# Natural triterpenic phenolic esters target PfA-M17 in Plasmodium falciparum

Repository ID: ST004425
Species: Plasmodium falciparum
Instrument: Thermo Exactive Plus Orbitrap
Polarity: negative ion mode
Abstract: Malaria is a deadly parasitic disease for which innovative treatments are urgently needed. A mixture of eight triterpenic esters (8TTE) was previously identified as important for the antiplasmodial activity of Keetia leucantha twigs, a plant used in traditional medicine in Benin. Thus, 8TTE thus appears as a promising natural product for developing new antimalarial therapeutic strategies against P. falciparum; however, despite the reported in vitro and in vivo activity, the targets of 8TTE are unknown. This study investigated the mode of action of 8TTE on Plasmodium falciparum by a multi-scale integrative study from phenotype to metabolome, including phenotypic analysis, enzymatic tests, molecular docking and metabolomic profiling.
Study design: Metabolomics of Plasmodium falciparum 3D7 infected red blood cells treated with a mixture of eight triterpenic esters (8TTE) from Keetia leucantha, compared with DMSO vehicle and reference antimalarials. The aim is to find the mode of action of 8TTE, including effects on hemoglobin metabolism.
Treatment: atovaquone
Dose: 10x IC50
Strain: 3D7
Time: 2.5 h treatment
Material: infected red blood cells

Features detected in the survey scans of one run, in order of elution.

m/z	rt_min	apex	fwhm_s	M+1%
658.253	1.45	9.1e5	7	26
294.118	1.45	6.2e5	10	14
113.024	1.46	1.1e6	5	-
600.218	1.46	3.9e5	7	20
422.141	1.47	1.1e6	8	16
378.109	1.49	3.0e6	8	11
320.074	1.49	1.5e6	8	-
215.032	1.49	7.0e5	2	-
561.174	1.49	5.2e5	8	15
323.076	1.49	1.8e6	10	-
425.144	1.49	8.0e5	10	13
272.089	1.50	4.8e5	12	8
281.029	1.51	5.5e5	11	5
242.072	1.51	4.2e5	8	-
242.085	1.51	4.2e5	8	-
237.097	1.52	1.1e6	4	-
400.091	1.52	5.5e5	12	-
242.073	1.52	4.2e5	8	-
87.045	1.55	4.3e6	2	-
502.158	1.56	4.3e5	13	-
87.045	1.57	4.0e6	4	-
156.990	1.57	7.2e5	8	-
116.071	1.58	4.3e5	2	-
87.045	1.60	4.2e6	4	-
222.014	1.60	1.6e6	15	-
324.081	1.60	1.3e6	15	10
401.096	1.60	5.0e5	20	13
87.045	1.62	4.3e6	2	-
296.134	1.64	1.4e6	6	13
299.136	1.65	1.3e6	6	11
376.151	1.66	5.0e5	7	16
255.131	1.67	8.8e5	4	11
280.076	1.68	7.7e5	8	10
142.019	1.69	8.2e5	19	-
128.071	1.70	1.6e6	2	-
116.928	1.70	6.6e5	18	-
210.074	1.74	1.3e6	3	-
87.045	1.76	3.8e6	6	-
116.928	1.77	7.0e5	2	-
223.019	1.83	3.8e6	56	7
156.990	1.83	1.0e6	48	-
305.022	1.84	1.4e6	23	10
387.024	1.84	4.2e5	18	12
87.045	1.90	4.3e6	2	-
155.001	1.91	7.1e5	25	-
87.045	1.94	4.0e6	4	-
87.045	1.96	4.0e6	2	-
168.066	1.96	1.6e6	11	9
148.043	1.97	5.8e5	2	5
87.045	1.99	4.1e6	2	-
87.045	2.00	4.1e6	4	-
415.182	2.00	2.6e6	9	18
497.184	2.00	4.5e5	9	20
201.025	2.00	4.3e5	24	-
142.020	2.01	5.7e5	2	-
87.045	2.05	3.9e6	5	-
230.046	2.06	3.0e6	7	8
312.049	2.06	5.6e5	8	10
87.045	2.10	4.0e6	4	-
149.046	2.10	5.8e5	4	-
116.928	2.11	1.2e6	4	-
87.045	2.15	4.0e6	6	-
96.969	2.15	4.2e5	39	-
142.019	2.17	5.8e5	8	-
87.045	2.22	4.2e6	4	-
116.928	2.22	1.3e6	3	-
148.043	2.22	9.3e5	3	-
201.025	2.22	5.0e5	39	-
87.045	2.24	4.1e6	4	-
217.002	2.28	1.8e6	34	-
87.045	2.30	4.0e6	3	-
299.005	2.31	4.3e5	46	-
116.928	2.32	1.3e6	4	-
155.001	2.32	7.5e5	34	-
96.969	2.33	4.2e5	6	-
87.045	2.37	3.9e6	3	-
96.969	2.40	3.9e5	3	-
87.045	2.42	3.9e6	3	-
87.045	2.44	4.0e6	6	-
142.019	2.46	5.5e5	66	-
87.045	2.47	3.9e6	2	-
131.090	2.47	6.6e5	2	-
87.045	2.50	3.9e6	9	-
116.928	2.50	1.4e6	15	-
96.969	2.50	4.1e5	16	-
294.092	2.51	8.2e5	21	13
365.165	2.53	3.9e5	8	15
283.163	2.54	3.1e6	6	14
226.074	2.54	7.1e5	8	6
261.181	2.54	5.6e5	5	13
132.011	2.55	1.0e6	3	4
132.012	2.56	9.0e5	4	5
213.093	2.56	5.7e5	8	-
253.085	2.58	3.7e6	5	9
155.001	2.60	5.2e5	4	-
116.928	2.65	1.3e6	4	-
87.045	2.67	3.8e6	4	-
155.001	2.67	6.5e5	17	3
305.022	2.67	4.6e5	8	-
387.116	2.68	1.6e6	27	-
156.990	2.68	5.4e5	16	-
150.041	2.69	5.7e5	5	5
87.045	2.70	3.5e6	4	-
365.165	2.75	3.8e5	6	17
283.162	2.76	3.4e6	6	13
226.074	2.76	8.9e5	8	6
261.181	2.76	8.9e5	5	13
213.093	2.77	5.2e5	9	-
333.142	2.82	9.6e5	6	16
311.160	2.82	5.0e5	6	-
130.089	2.82	5.0e5	7	-
383.121	2.84	6.3e5	5	21
361.139	2.84	4.3e5	5	22
276.053	2.85	4.0e5	8	10
262.068	2.86	1.9e6	8	12
201.024	2.87	4.1e5	9	-
87.045	2.88	3.5e6	4	-
135.030	2.89	7.2e5	2	-
87.045	2.90	3.9e6	2	-
87.045	2.92	3.6e6	4	-
96.969	2.93	4.1e5	12	-
217.033	2.99	1.6e6	9	8
299.036	2.99	4.1e5	9	10
87.045	3.00	3.9e6	3	-
87.045	3.03	3.7e6	3	-
87.045	3.08	3.8e6	2	-
96.969	3.09	3.9e5	7	-
87.045	3.14	3.9e6	7	-
96.969	3.14	4.2e5	6	-
87.045	3.16	3.7e6	4	-
116.928	3.19	1.3e6	21	-
155.001	3.19	8.1e5	39	3
156.990	3.20	4.8e5	27	-
305.022	3.20	4.1e5	38	-
299.005	3.20	4.0e5	38	-
87.045	3.26	3.9e6	3	-
96.969	3.28	3.9e5	2	-
217.002	3.32	2.1e6	44	-
189.051	3.32	1.6e6	11	7
156.990	3.32	4.2e5	14	-
87.045	3.35	3.9e6	9	5
96.969	3.35	4.1e5	3	-
201.025	3.37	5.7e5	40	-
232.974	3.37	4.0e5	44	-
96.969	3.38	3.9e5	9	-
116.928	3.41	1.0e6	3	-
87.045	3.43	3.7e6	6	-
253.085	3.44	3.3e6	9	9
249.977	3.44	4.9e5	44	-
335.088	3.44	4.9e5	8	10
146.045	3.45	1.6e6	3	-
87.045	3.47	3.7e6	5	-
128.035	3.48	4.1e5	2	-
203.066	3.49	3.9e5	12	9
250.030	3.53	5.4e5	6	9
228.048	3.55	2.4e6	11	8
160.935	3.55	5.1e5	40	-
87.045	3.56	3.1e6	3	-
168.027	3.56	1.0e6	8	6
116.928	3.57	1.3e6	4	-
337.061	3.57	7.5e5	25	-
87.045	3.58	3.4e6	6	-
219.061	3.59	4.4e5	2	8
102.056	3.62	9.7e5	3	-
129.038	3.63	6.1e5	4	-
484.114	3.63	4.0e5	19	-
146.032	3.65	6.3e5	3	-
141.016	3.66	1.4e6	2	6
146.048	3.67	3.6e6	6	6
102.056	3.67	1.5e6	10	-
146.049	3.67	7.6e5	14	-
146.093	3.67	5.7e5	5	-
129.038	3.69	6.5e5	8	11
141.016	3.70	1.2e6	2	7
245.970	3.71	6.1e5	14	8
87.045	3.72	3.0e6	2	-
102.056	3.73	1.4e6	7	5
244.021	3.74	4.9e5	15	-
146.048	3.78	2.4e6	5	8
116.928	3.78	1.3e6	23	-
168.027	3.78	7.4e5	2	-
168.027	3.88	9.8e5	11	-
244.013	3.88	3.8e5	14	-
146.042	3.89	6.0e5	2	-
146.042	3.90	6.9e5	4	-
250.030	3.90	4.6e5	11	-
132.029	3.91	5.4e5	2	-
201.024	3.91	4.0e5	8	-
141.016	3.92	4.0e6	10	-
87.045	3.92	3.2e6	5	-
147.048	3.92	2.7e6	4	-
132.030	3.94	1.9e6	3	-
132.030	3.95	2.6e6	4	-
87.045	3.97	3.2e6	2	-
223.019	3.97	4.3e5	13	8
137.040	3.98	1.4e6	3	-
87.045	3.99	3.3e6	15	-
137.040	4.02	3.2e6	3	-
301.064	4.02	4.0e5	10	11
88.040	4.05	9.1e5	5	-
115.003	4.06	5.9e5	5	-
116.928	4.07	8.2e5	5	-
119.016	4.10	4.3e5	6	-
115.003	4.11	8.9e5	3	-
230.085	4.11	7.2e5	13	4
219.043	4.11	5.5e5	7	-
133.033	4.12	1.5e6	4	2
287.048	4.15	1.6e6	13	9
214.032	4.15	1.5e6	22	-
115.003	4.15	9.6e5	9	-
119.016	4.15	4.8e5	3	-
133.033	4.16	1.8e6	12	15
88.040	4.16	1.4e6	7	4
292.059	4.16	1.1e6	12	-
87.045	4.17	3.0e6	4	-
141.016	4.17	2.7e6	4	-
146.045	4.20	2.5e6	7	-
243.097	4.23	8.1e5	14	12
146.045	4.25	1.5e6	4	-
137.040	4.26	3.9e6	2	-
116.928	4.26	7.8e5	11	-
382.172	4.28	1.0e6	9	17
88.040	4.29	5.4e5	2	-
141.016	4.30	3.8e6	3	-
87.045	4.30	3.4e6	3	-
189.051	4.30	9.3e5	12	7
171.040	4.31	1.3e6	12	-
141.016	4.32	4.1e6	2	-
87.045	4.32	3.3e6	13	-
116.928	4.33	6.8e5	2	-
87.045	4.41	3.5e6	3	-
87.045	4.44	3.6e6	3	-
246.072	4.44	8.4e5	15	9
146.045	4.46	1.2e6	3	-
201.025	4.46	5.7e5	18	-
116.928	4.51	7.2e5	10	-
96.969	4.51	3.8e5	22	-
87.045	4.52	3.7e6	8	-
155.001	4.53	9.1e5	43	-
146.045	4.55	9.6e5	3	-
155.001	4.55	8.8e5	3	-
116.928	4.58	6.9e5	54	-
87.045	4.62	3.7e6	7	-
96.969	4.62	4.4e5	6	-
87.045	4.66	3.6e6	2	-
155.001	4.67	8.7e5	3	-
146.045	4.67	7.4e5	3	-
132.030	4.67	5.3e5	4	-
87.045	4.69	3.7e6	3	-
223.019	4.70	8.1e5	47	-
96.969	4.70	4.9e5	8	-
87.045	4.75	3.7e6	6	-
96.969	4.79	4.8e5	8	-
155.001	4.81	8.5e5	3	-
87.045	4.84	3.7e6	2	-
233.077	4.85	5.5e5	14	9
87.045	4.88	3.6e6	5	-
155.001	4.93	8.2e5	3	-
96.969	4.93	4.3e5	8	-
87.045	4.96	3.7e6	3	-
217.002	5.04	2.7e6	49	-
333.058	5.04	4.5e5	10	10
158.118	5.04	4.0e5	4	-
258.037	5.18	8.7e5	13	7
241.011	5.20	3.0e6	12	7
290.098	5.22	4.7e5	16	12
418.831	5.30	4.2e5	145	-
155.001	5.32	8.1e5	3	-
217.002	5.37	2.8e6	120	-
201.025	5.37	7.5e5	121	-
158.118	5.38	4.6e5	25	-
155.001	5.47	7.6e5	3	-
223.019	5.50	8.8e5	58	-
249.977	5.50	8.7e5	162	-
299.005	5.50	4.3e5	102	-
116.928	5.51	5.9e5	5	-
116.928	5.58	5.9e5	22	-
155.001	5.67	6.7e5	2	-
179.055	5.83	1.5e6	7	6
447.061	5.83	8.2e5	16	12
196.053	5.83	6.5e5	15	3
277.053	5.83	5.3e5	15	9
116.928	5.91	6.0e5	2	-
158.118	5.91	4.4e5	22	-
232.974	5.95	3.1e6	87	6
135.029	5.95	8.5e5	6	4
164.071	5.98	2.7e6	3	-
116.928	5.98	5.5e5	23	-
247.092	6.05	1.1e6	6	10
141.016	6.09	3.6e6	3	-
87.045	6.09	3.5e6	6	-
246.073	6.09	1.5e6	9	12
87.045	6.13	3.3e6	2	-
141.016	6.21	3.7e6	10	-
269.074	6.24	5.0e5	4	-
87.045	6.25	3.1e6	4	-
87.045	6.27	3.3e6	11	-
267.072	6.29	5.8e5	6	11
87.045	6.33	3.5e6	3	-
87.045	6.37	3.5e6	9	-
304.114	6.37	1.1e6	8	12
116.928	6.37	4.1e5	23	-
141.016	6.41	4.1e6	8	-
155.001	6.41	8.3e5	36	-
211.000	6.47	7.0e5	4	5
87.045	6.49	3.5e6	3	-
245.042	6.49	9.6e5	6	7
201.025	6.56	5.4e5	12	-
158.118	6.59	7.9e5	3	-
155.001	6.59	6.9e5	4	-
87.045	6.63	3.6e6	5	-
87.045	6.72	3.7e6	3	-
87.045	6.79	3.7e6	8	-
206.085	6.81	1.9e6	5	8
87.045	6.90	3.7e6	2	-
274.201	6.94	6.3e5	32	17
201.025	6.94	5.4e5	23	-
87.045	6.95	3.7e6	3	-
285.253	6.97	3.9e5	8	19
247.092	6.98	2.1e6	13	11
96.969	6.99	4.1e5	19	-
467.033	7.00	4.7e5	7	10
383.113	7.01	1.5e6	6	15
87.045	7.03	4.0e6	2	-
158.118	7.04	1.2e6	18	-
202.144	7.05	1.4e6	6	10
304.114	7.05	7.0e5	8	12
140.976	7.06	7.4e5	2	-
141.016	7.07	4.1e6	3	-
160.935	7.07	3.9e5	21	-
178.972	7.08	3.1e6	4	2
139.979	7.08	5.5e5	2	-
188.128	7.08	5.0e5	4	-
216.927	7.09	2.0e6	3	-
174.946	7.09	1.1e6	6	-
122.965	7.09	7.6e5	3	-
98.973	7.09	4.7e5	2	-
196.894	7.09	4.6e5	2	-
314.904	7.10	1.5e6	3	-
412.880	7.11	1.6e6	3	-
510.857	7.11	8.4e5	3	-
89.024	7.11	5.4e5	7	-
496.861	7.12	4.3e5	4	-
608.833	7.12	4.2e5	5	-
172.133	7.12	3.9e5	5	-
158.924	7.13	9.3e5	2	-
116.928	7.15	1.1e6	8	-
139.979	7.16	1.3e6	5	-
132.946	7.17	2.1e6	3	-
220.942	7.17	1.2e6	10	-
293.058	7.17	4.8e5	4	-
176.999	7.17	4.4e5	4	-
176.941	7.18	7.6e5	5	-
194.871	7.19	1.9e6	6	-
292.910	7.19	1.1e6	6	-
134.943	7.19	7.4e5	3	-
176.929	7.19	6.2e5	6	-
292.974	7.19	4.0e5	6	-
195.949	7.20	2.5e6	7	-
158.924	7.20	2.2e6	4	-
176.931	7.20	2.1e6	6	-
194.558	7.20	9.4e5	6	-
537.736	7.21	7.8e5	7	-
195.334	7.21	5.9e5	4	-
300.907	7.21	5.3e5	10	-
122.965	7.22	1.3e6	9	-
177.939	7.23	6.7e5	7	-
782.804	7.24	8.7e5	8	-
684.827	7.25	2.8e6	9	-
588.856	7.25	4.1e5	9	-
119.034	7.26	7.0e5	24	-
141.016	7.27	6.9e5	2	-
289.212	7.28	5.4e5	4	-
178.972	7.30	5.8e5	5	-
214.112	7.30	4.6e5	2	11
265.167	7.31	8.3e5	3	12
250.157	7.31	5.1e5	4	21
141.016	7.32	9.4e5	7	6
177.039	7.32	4.3e5	4	-
195.810	7.33	3.3e6	7	-
134.894	7.33	1.7e6	5	-
201.801	7.33	5.0e5	7	-
136.891	7.33	4.5e5	5	-
314.904	7.34	5.4e5	8	-
412.880	7.34	4.9e5	9	-
119.034	7.34	4.7e5	6	-
249.173	7.34	3.8e5	5	12
216.092	7.35	5.9e5	13	-
216.927	7.35	5.4e5	13	-
154.927	7.36	9.7e5	4	-
356.998	7.37	1.1e6	5	-
259.021	7.38	3.5e6	5	6
154.927	7.39	9.6e5	12	-
304.114	7.41	6.4e5	5	11
92.927	7.41	3.9e5	5	-
141.016	7.44	5.8e5	6	-
119.034	7.44	4.3e5	4	-
87.045	7.45	3.4e6	3	-
429.056	7.45	4.1e5	7	12
132.946	7.48	3.0e6	4	-
